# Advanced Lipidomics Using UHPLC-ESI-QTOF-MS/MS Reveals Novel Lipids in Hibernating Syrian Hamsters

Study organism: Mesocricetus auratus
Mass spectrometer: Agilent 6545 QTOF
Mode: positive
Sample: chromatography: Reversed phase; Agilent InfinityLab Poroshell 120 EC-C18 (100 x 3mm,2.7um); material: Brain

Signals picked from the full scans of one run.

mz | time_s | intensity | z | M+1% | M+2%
483.319 | 136 | 1.1e3 | - | - | -
552.330 | 136 | 1.0e3 | - | - | -
376.745 | 136 | 8.0e2 | - | - | -
385.306 | 137 | 8.9e2 | - | - | -
445.120 | 138 | 1.3e3 | 1 | 40 | 29
704.413 | 138 | 6.2e2 | 1 | 60 | -
521.183 | 138 | 5.6e2 | - | - | -
644.493 | 138 | 5.3e2 | - | - | -
223.063 | 138 | 1.8e3 | - | - | -
652.383 | 138 | 1.0e3 | 1 | 34 | -
622.376 | 138 | 6.8e2 | - | - | -
297.082 | 139 | 1.8e3 | 1 | 31 | -
666.398 | 139 | 1.7e3 | 1 | 38 | -
463.130 | 139 | 1.7e3 | 1 | 41 | 33
371.101 | 139 | 1.6e3 | 1 | 37 | 27
149.044 | 139 | 8.4e2 | - | - | -
332.326 | 139 | 8.3e2 | - | - | -
281.051 | 139 | 6.3e2 | - | - | -
287.207 | 139 | 5.5e2 | - | - | -
802.400 | 139 | 4.8e2 | - | - | -
718.429 | 139 | 9.0e2 | 1 | 46 | -
167.055 | 139 | 5.2e2 | - | - | -
503.382 | 139 | 4.5e2 | - | - | -
568.349 | 139 | 5.1e2 | - | - | -
397.303 | 139 | 5.0e2 | - | - | -
272.258 | 139 | 4.8e2 | - | - | -
581.358 | 140 | 2.0e3 | 1 | 38 | -
447.344 | 140 | 1.2e3 | - | - | -
553.314 | 140 | 7.9e2 | - | - | -
611.369 | 140 | 7.5e2 | - | - | -
443.351 | 140 | 7.1e2 | - | - | -
580.361 | 140 | 1.9e3 | - | - | -
374.327 | 140 | 9.5e2 | - | - | -
389.292 | 140 | 8.5e2 | - | - | -
441.322 | 140 | 7.2e2 | - | - | -
400.350 | 140 | 5.4e2 | - | - | -
352.296 | 140 | 7.1e2 | - | - | -
100.076 | 140 | 4.5e2 | - | - | -
519.415 | 141 | 9.0e2 | 1 | 42 | -
612.368 | 141 | 4.8e2 | - | - | -
